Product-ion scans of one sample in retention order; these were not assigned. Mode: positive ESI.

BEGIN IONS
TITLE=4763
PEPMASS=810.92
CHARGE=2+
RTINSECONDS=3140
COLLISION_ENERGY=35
666.05 163
680.06 500
680.94 65
722.41 77
723.11 90
728.11 47
736.57 999
737.42 127
787.90 96
788.64 107
793.15 62
801.61 41
994.52 56
1065.47 92
1066.55 47
1164.54 179
1165.54 122
1221.56 72
1222.58 45
END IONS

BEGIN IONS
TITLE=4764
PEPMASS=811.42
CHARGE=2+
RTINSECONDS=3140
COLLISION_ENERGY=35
308.22 32
665.89 60
666.56 145
679.86 269
680.53 491
722.43 69
723.12 125
727.75 45
728.51 34
736.39 506
737.05 999
788.17 212
788.94 51
793.24 86
794.02 63
801.89 81
994.48 36
995.54 32
1065.51 85
1066.48 62
1164.56 178
1165.56 155
1166.58 50
1221.56 64
1222.60 68
END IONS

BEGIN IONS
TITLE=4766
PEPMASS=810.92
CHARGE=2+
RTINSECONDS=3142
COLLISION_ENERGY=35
665.76 70
666.45 61
680.12 546
722.72 165
727.81 57
736.58 999
737.46 89
787.89 107
788.58 86
792.96 34
793.61 72
801.70 39
994.51 55
1065.49 74
1066.48 33
1164.52 165
1165.56 98
1221.55 66
1222.53 50
END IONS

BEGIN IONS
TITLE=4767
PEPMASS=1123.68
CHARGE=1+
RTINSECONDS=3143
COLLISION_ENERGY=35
994.62 75
1037.66 37
1065.64 999
1066.61 31
1095.67 34
1105.67 241
END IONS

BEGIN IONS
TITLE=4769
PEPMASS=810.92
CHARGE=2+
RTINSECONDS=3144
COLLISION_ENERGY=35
308.20 41
439.27 30
666.10 278
671.49 30
679.91 617
680.51 412
722.38 148
723.11 122
727.72 75
736.31 999
736.95 898
788.10 329
789.04 37
792.80 55
793.63 110
801.71 57
994.45 70
995.47 33
1065.49 128
1066.54 67
1164.53 339
1165.54 157
1221.56 117
1222.57 87
END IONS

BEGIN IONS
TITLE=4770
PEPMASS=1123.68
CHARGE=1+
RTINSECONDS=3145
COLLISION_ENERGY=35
994.59 74
1037.65 36
1065.63 999
1095.69 40
1105.69 234
END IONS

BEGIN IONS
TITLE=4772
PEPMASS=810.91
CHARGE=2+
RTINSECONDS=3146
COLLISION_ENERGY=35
308.18 44
666.16 246
680.07 841
680.98 75
722.38 93
723.06 96
727.66 80
736.38 999
737.01 711
780.45 32
787.91 176
788.60 145
793.11 145
794.04 52
801.68 63
994.51 61
1065.45 111
1066.48 52
1164.53 297
1165.50 148
1166.61 38
1221.64 92
1222.61 70
END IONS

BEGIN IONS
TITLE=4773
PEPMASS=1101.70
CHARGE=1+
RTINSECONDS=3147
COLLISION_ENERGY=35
339.25 58
485.31 180
486.35 88
504.35 44
607.29 95
632.29 34
647.41 294
665.28 999
891.41 66
892.49 53
970.47 49
988.50 36
1043.41 176
1083.58 292
END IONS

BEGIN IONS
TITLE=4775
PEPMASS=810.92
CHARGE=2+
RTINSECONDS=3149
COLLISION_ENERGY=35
666.12 141
679.79 335
680.48 298
722.61 132
727.71 45
736.59 999
737.46 74
788.07 182
793.20 82
801.62 37
994.47 57
1065.47 82
1066.48 43
1164.56 169
1165.57 119
1221.56 62
1222.54 36
END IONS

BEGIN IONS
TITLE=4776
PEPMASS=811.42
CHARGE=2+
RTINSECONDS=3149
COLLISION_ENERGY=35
666.17 109
680.16 450
680.99 59
722.72 131
727.81 38
736.76 999
788.17 148
789.04 34
793.67 73
801.88 55
994.54 31
1065.51 63
1066.56 38
1164.53 133
1165.57 93
1221.57 54
1222.60 43
END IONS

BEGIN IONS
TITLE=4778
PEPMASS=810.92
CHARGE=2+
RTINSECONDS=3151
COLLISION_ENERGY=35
665.85 83
666.55 68
679.86 332
680.48 225
722.64 135
727.79 47
736.59 999
737.45 68
788.14 190
793.61 68
801.67 39
994.48 44
1065.50 66
1066.49 43
1164.55 168
1165.57 97
1221.62 83
1222.66 46
END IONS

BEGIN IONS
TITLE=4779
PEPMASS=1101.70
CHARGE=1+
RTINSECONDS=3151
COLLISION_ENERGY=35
339.23 62
372.17 31
391.28 30
485.28 185
486.31 81
504.23 46
514.30 35
607.29 111
632.38 31
647.30 284
665.33 999
745.29 34
891.40 66
892.36 63
970.51 50
988.48 44
1043.45 187
1083.59 290
END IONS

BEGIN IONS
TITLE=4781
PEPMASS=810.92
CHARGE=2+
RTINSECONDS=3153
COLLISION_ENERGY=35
666.06 150
680.07 518
681.00 32
722.62 131
727.78 52
736.58 999
737.44 43
787.86 103
788.53 93
793.17 85
794.03 30
801.66 37
994.45 40
1065.55 79
1066.60 40
1164.51 182
1165.56 83
1221.51 63
1222.59 49
END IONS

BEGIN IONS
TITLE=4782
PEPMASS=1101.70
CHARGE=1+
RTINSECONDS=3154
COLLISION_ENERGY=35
339.08 42
372.26 34
391.34 35
485.33 199
486.33 71
504.35 56
514.21 35
607.31 109
632.27 40
647.40 253
665.36 999
745.36 44
891.41 85
892.36 66
970.52 48
988.54 54
1043.37 177
1083.58 258
END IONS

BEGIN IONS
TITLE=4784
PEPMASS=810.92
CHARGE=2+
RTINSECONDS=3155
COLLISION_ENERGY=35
308.20 34
456.24 33
666.06 181
680.05 733
680.92 60
722.71 282
727.77 60
736.39 999
737.01 690
780.28 33
788.07 287
789.04 36
793.20 108
793.99 69
801.66 34
994.46 65
1065.48 115
1066.60 55
1136.52 34
1164.53 257
1165.53 158
1166.58 44
1221.62 123
1222.67 63
END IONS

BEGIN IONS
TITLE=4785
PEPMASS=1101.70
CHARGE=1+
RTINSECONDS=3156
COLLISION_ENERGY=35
339.12 58
485.32 172
486.26 85
504.41 34
607.35 88
632.35 32
647.30 289
665.31 999
745.44 32
891.43 78
892.39 69
970.47 39
988.42 37
1043.58 159
1083.67 279
END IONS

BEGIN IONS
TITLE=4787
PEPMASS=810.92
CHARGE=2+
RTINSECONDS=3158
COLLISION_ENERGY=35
666.12 145
679.82 292
680.46 266
722.43 90
723.12 68
727.72 50
736.58 999
737.43 82
787.94 121
788.58 77
793.27 78
801.72 47
994.47 43
1065.47 76
1066.56 37
1164.52 184
1165.55 87
1221.59 71
1222.59 43
END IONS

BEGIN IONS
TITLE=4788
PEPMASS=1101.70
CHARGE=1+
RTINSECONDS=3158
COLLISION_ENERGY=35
339.22 59
485.31 161
486.32 76
504.30 45
607.36 90
632.29 32
647.39 292
665.30 999
745.35 31
891.41 63
892.36 66
970.48 72
1043.49 170
1083.68 289
END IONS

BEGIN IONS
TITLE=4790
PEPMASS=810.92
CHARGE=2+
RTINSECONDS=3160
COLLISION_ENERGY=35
308.15 48
666.14 244
679.85 574
680.49 403
722.63 238
727.39 32
728.18 73
736.38 999
737.02 786
787.88 190
788.66 176
792.84 38
793.52 114
801.71 64
994.41 83
995.51 40
1065.49 118
1066.54 60
1164.55 283
1165.57 169
1166.66 32
1221.57 130
1222.59 63
END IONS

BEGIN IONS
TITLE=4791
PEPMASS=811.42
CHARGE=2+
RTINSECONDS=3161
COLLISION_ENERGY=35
666.17 133
667.01 32
679.89 234
680.52 351
722.74 148
727.71 41
736.65 999
737.47 197
788.19 174
789.03 35
793.27 72
794.07 46
801.88 54
994.48 38
1065.55 67
1066.47 51
1164.57 156
1165.58 125
1166.61 33
1221.63 61
1222.62 49
END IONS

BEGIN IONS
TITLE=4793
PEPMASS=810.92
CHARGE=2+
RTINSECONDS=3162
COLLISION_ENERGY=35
666.16 155
680.13 539
722.71 146
727.74 50
736.59 999
737.50 35
788.11 189
793.20 83
994.49 44
1065.51 81
1066.52 37
1164.57 177
1165.55 88
1221.59 77
1222.58 40
END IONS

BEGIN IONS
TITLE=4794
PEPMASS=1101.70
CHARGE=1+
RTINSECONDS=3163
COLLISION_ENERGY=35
339.24 73
485.30 192
486.30 83
504.33 43
514.35 37
607.37 130
632.38 36
647.38 275
665.40 999
745.40 35
891.55 65
892.51 52
970.49 47
1043.56 195
1083.74 311
END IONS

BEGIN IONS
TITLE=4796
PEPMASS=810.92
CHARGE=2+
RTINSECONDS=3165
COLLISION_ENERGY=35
308.25 35
538.28 30
666.09 247
671.16 35
680.06 769
680.89 83
722.68 258
727.67 56
736.36 999
737.02 774
788.18 299
792.79 48
793.72 129
801.69 52
994.57 58
995.49 32
1065.53 133
1066.52 65
1164.55 248
1165.56 144
1166.54 34
1221.61 107
1222.67 73
END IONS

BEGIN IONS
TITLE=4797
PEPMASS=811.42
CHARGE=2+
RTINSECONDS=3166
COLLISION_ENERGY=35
666.14 132
680.13 511
681.03 73
722.70 128
727.74 43
736.64 999
737.51 136
788.17 180
788.99 31
793.24 74
794.06 40
801.73 54
994.46 38
1065.51 71
1066.47 43
1164.55 156
1165.59 102
1166.58 32
1221.64 65
1222.63 45
END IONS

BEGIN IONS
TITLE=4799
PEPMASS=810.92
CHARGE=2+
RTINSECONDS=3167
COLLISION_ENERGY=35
308.31 40
665.87 155
666.54 108
679.88 527
680.49 347
722.65 231
727.45 39
728.10 65
736.38 999
736.98 671
788.12 308
792.85 42
793.57 129
801.71 47
994.44 61
1065.52 119
1066.51 61
1164.53 264
1165.56 138
1221.57 110
1222.61 73
END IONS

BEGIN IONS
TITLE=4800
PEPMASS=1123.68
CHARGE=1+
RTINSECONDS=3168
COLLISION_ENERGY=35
994.63 69
1037.62 46
1065.64 999
1066.68 33
1095.66 32
1105.62 237
END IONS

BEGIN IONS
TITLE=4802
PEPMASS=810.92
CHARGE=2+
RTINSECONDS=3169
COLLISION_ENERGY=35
666.11 149
680.09 541
681.13 37
722.65 141
727.66 45
736.59 999
737.45 80
787.85 94
788.53 85
793.21 83
801.70 44
994.50 47
1065.50 82
1066.56 31
1164.56 156
1165.57 92
1221.59 73
1222.55 43
END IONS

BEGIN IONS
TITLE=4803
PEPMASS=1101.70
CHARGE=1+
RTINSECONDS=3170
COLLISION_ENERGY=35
339.12 55
391.26 33
485.31 179
486.28 82
504.32 39
607.29 92
632.43 39
647.36 246
665.31 999
891.45 69
892.41 50
970.48 49
988.48 38
1043.40 177
1083.58 281
END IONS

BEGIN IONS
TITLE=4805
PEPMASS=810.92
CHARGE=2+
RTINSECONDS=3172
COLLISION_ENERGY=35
308.24 37
666.10 225
680.09 833
681.04 58
722.67 258
727.42 38
728.05 62
736.38 999
736.99 685
788.15 279
793.25 120
794.03 45
801.67 60
994.48 75
995.56 33
1065.48 126
1066.51 60
1164.54 274
1165.57 151
1221.57 124
1222.56 69
END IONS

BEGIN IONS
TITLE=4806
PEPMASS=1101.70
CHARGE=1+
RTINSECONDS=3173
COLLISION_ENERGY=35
339.22 52
485.32 188
486.34 81
504.32 41
607.23 101
647.32 297
665.30 999
745.36 31
891.42 72
892.45 55
970.51 43
988.49 38
1043.50 172
1083.60 296
END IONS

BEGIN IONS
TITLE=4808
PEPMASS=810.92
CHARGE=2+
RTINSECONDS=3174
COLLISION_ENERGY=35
666.13 149
680.09 543
722.38 77
723.03 69
727.75 48
736.60 999
737.45 35
788.18 187
793.21 86
994.45 40
1065.50 77
1066.53 33
1164.57 172
1165.62 87
1221.56 79
1222.59 48
END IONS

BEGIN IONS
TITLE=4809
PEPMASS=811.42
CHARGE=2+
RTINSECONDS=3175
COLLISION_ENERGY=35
666.18 130
680.16 511
681.00 64
722.71 120
727.70 40
736.66 999
737.50 134
788.19 179
789.01 50
793.27 60
794.06 43
801.77 51
994.47 37
1065.47 67
1066.50 49
1164.55 154
1165.55 104
1221.57 61
1222.58 53
END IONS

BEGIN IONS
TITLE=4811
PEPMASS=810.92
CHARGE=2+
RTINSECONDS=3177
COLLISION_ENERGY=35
666.06 176
679.87 340
680.49 235
722.64 161
727.76 54
736.59 999
737.45 74
788.10 197
793.26 68
793.99 32
801.69 39
994.47 48
1065.52 81
1066.54 41
1164.55 191
1165.58 104
1221.57 78
1222.58 51
END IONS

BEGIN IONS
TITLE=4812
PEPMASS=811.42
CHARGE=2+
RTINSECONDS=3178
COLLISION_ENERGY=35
666.17 142
679.85 238
680.56 347
722.44 62
723.08 101
727.72 41
736.68 999
737.51 176
788.20 173
789.08 35
793.43 45
794.06 56
801.89 66
994.45 35
1065.49 64
1066.52 51
1164.52 149
1165.54 127
1166.60 34
1221.54 54
1222.59 55
END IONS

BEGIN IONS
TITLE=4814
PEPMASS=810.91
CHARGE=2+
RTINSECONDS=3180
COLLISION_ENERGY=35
308.28 37
666.09 240
680.07 819
681.06 59
722.64 211
727.76 94
736.40 999
737.01 714
787.90 184
788.55 155
792.78 45
793.58 106
801.67 54
994.40 83
1065.50 128
1066.54 54
1164.52 274
1165.55 148
1221.55 119
1222.59 65
END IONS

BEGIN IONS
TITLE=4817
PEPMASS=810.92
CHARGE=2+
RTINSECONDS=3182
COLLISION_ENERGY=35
308.17 35
665.87 73
666.54 75
680.06 501
680.96 39
722.61 126
727.63 46
736.58 999
737.46 85
788.12 194
793.00 39
793.78 76
801.78 30
994.39 49
1065.50 80
1066.51 44
1164.52 176
1165.58 87
1221.57 76
1222.59 45
END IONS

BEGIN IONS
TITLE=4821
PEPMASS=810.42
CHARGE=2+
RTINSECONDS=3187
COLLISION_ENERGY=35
439.11 40
538.19 33
666.23 174
667.00 39
680.07 492
681.06 44
722.67 168
728.10 37
736.57 999
737.45 72
787.79 75
788.41 69
793.68 78
801.75 38
994.54 42
1065.55 89
1066.60 55
1164.53 210
1165.50 102
1221.56 47
1222.63 48
END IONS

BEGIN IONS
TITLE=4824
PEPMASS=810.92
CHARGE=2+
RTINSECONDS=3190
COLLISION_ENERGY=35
308.17 46
456.28 32
666.07 191
671.29 31
680.07 774
680.92 92
722.60 233
727.71 85
728.43 38
736.33 999
737.01 728
788.10 291
793.18 138
794.01 49
801.69 69
994.49 63
1065.52 101
1066.51 65
1164.53 282
1165.62 138
1166.67 30
1221.60 127
1222.65 67
END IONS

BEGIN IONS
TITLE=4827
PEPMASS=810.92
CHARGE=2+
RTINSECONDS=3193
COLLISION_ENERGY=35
666.05 156
680.01 534
680.98 58
722.65 140
727.70 40
736.59 999
737.45 83
788.09 173
789.02 35
793.28 85
801.64 31
994.44 44
1065.45 62
1066.49 42
1164.53 172
1165.56 97
1221.58 74
1222.58 53
END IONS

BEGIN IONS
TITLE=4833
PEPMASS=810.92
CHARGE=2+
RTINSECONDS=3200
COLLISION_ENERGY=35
666.10 161
680.08 505
681.00 36
722.62 134
727.74 53
736.57 999
737.46 71
788.12 179
793.55 66
801.64 41
994.43 47
1065.50 72
1066.53 31
1164.53 167
1165.59 94
1221.59 72
1222.64 42
END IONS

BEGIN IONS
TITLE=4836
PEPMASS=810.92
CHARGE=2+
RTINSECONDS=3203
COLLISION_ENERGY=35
308.21 39
666.12 231
680.10 892
681.13 52
722.44 126
723.09 102
727.73 69
736.38 999
737.11 715
780.43 36
788.10 320
792.87 43
793.58 108
801.72 62
994.44 66
1065.49 112
1066.49 52
1164.54 278
1165.56 149
1166.57 36
1221.53 125
1222.61 67
END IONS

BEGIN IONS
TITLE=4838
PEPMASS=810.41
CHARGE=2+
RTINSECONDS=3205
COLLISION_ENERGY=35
666.07 153
680.01 500
722.58 144
728.00 41
736.56 999
788.08 163
793.20 96
994.44 42
1065.53 95
1164.52 201
1165.53 85
1221.56 76
1222.58 45
END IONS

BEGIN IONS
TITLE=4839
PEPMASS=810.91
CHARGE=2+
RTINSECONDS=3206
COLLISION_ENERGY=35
665.85 84
666.54 70
680.06 510
680.96 35
722.68 142
727.69 53
736.59 999
737.47 75
788.14 185
792.94 43
793.61 77
801.70 40
994.45 38
1065.49 75
1066.58 37
1164.54 160
1165.57 99
1221.63 72
1222.64 49
END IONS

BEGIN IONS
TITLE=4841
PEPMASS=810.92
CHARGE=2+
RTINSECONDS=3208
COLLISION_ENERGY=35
666.06 142
679.87 344
680.51 214
722.42 79
723.04 75
727.77 63
736.58 999
737.55 64
788.15 176
793.30 81
801.69 40
994.47 40
1065.48 67
1066.55 37
1164.53 172
1165.52 89
1221.56 67
1222.56 46
END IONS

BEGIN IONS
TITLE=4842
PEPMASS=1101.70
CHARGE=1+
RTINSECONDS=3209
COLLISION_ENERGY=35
339.26 40
372.24 31
391.31 42
485.27 156
486.27 58
504.29 46
514.39 42
607.37 74
632.27 41
647.25 241
665.38 999
745.48 48
873.68 37
891.51 62
892.45 50
970.46 58
988.42 48
1043.47 206
1083.68 266
END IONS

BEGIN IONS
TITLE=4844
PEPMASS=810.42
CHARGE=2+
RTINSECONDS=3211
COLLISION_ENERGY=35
666.03 168
679.83 308
680.49 340
722.62 151
727.64 48
736.57 999
737.40 126
788.11 198
789.04 40
792.80 30
793.59 94
801.69 58
994.48 41
995.51 35
1065.47 86
1066.48 56
1164.53 210
1165.57 97
1221.59 75
1222.61 67
END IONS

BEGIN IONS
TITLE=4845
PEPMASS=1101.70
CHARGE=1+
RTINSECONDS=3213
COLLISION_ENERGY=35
339.10 66
391.22 40
485.36 163
486.34 82
504.27 52
536.28 31
607.28 107
647.42 187
665.32 999
891.48 104
892.44 40
970.52 42
988.41 50
1043.55 210
1083.71 338
END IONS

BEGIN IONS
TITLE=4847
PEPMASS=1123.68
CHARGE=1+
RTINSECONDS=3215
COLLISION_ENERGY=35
863.43 32
994.61 81
1037.67 43
1065.63 999
1066.68 33
1095.63 35
1105.65 248
END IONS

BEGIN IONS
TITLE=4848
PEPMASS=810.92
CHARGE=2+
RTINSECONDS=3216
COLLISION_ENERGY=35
665.87 89
666.52 70
679.84 344
680.51 217
722.36 85
722.99 71
727.68 46
736.59 999
737.46 79
788.19 192
792.88 33
793.60 66
801.74 44
994.44 32
1065.48 84
1066.50 37
1164.52 200
1165.56 86
1221.51 83
1222.55 43
END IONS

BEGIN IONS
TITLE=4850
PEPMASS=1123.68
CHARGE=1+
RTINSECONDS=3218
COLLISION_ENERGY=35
994.55 69
1037.67 36
1065.63 999
1066.60 34
1095.68 40
1105.68 245
END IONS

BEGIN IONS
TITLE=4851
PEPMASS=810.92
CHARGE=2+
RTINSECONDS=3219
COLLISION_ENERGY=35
666.06 161
680.06 520
680.92 55
722.63 136
727.69 40
736.61 999
737.46 91
787.88 99
788.52 95
793.57 81
801.66 41
994.45 43
1065.48 78
1066.49 44
1164.53 164
1165.53 91
1221.55 76
1222.61 42
END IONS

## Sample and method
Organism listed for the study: Eucommia ulmoides
Mass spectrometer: LTQ-FT (Thermo Fisher Scientific)
Sample: organism: Eucommia ulmoides; tissue: leaf; isolate: KDRI2022_SE33_EU0001
Title: Eucommia ulmoides leaf metabolite analysis
Accession: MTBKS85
